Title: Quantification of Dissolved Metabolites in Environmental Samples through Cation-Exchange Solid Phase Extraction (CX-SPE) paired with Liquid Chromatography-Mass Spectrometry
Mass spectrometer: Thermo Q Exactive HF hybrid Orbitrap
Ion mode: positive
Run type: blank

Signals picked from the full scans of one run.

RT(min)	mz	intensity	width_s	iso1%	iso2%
1.56	297.112	1.4e5	7	-	-
1.56	300.217	1.3e5	7	-	-
1.56	306.207	1.3e5	27	-	-
1.56	362.196	1.2e5	31	-	-
1.56	231.139	1.2e5	5	-	-
1.56	285.149	1.1e5	12	-	-
1.56	310.144	1.0e5	9	-	-
1.56	341.080	1.0e5	5	-	-
1.56	277.155	1.0e5	17	-	-
1.56	358.201	9.3e4	22	-	-
1.56	268.015	9.1e4	87	-	-
1.56	356.186	9.0e4	14	-	-
1.56	350.233	8.6e4	13	-	-
1.56	340.155	8.5e4	11	-	-
1.56	374.196	8.4e4	14	-	-
1.56	348.127	8.4e4	9	-	-
1.56	366.228	8.0e4	11	-	-
1.56	329.175	7.8e4	8	-	-
1.56	331.100	7.0e4	9	-	-
1.56	421.200	7.0e4	90	-	-
1.56	326.233	6.8e4	6	-	-
1.56	375.191	5.7e4	12	-	-
1.56	362.233	5.4e4	8	-	-
1.58	297.163	1.4e5	12	-	-
1.58	287.128	1.4e5	13	-	-
1.58	275.164	1.4e5	12	-	-
1.58	338.197	1.3e5	27	-	-
1.58	263.164	1.3e5	16	-	-
1.58	247.170	1.2e5	13	-	-
1.58	278.212	1.1e5	13	-	-
1.58	347.197	1.0e5	13	-	-
1.58	239.165	9.9e4	13	-	-
1.58	376.212	9.9e4	13	-	-
1.58	315.160	9.8e4	14	-	-
1.58	360.217	8.4e4	10	-	-
1.58	317.175	8.4e4	12	-	-
1.58	331.202	8.3e4	12	-	-
1.58	321.181	8.2e4	13	-	-
1.58	245.154	7.5e4	14	-	-
1.58	320.222	7.2e4	9	-	-
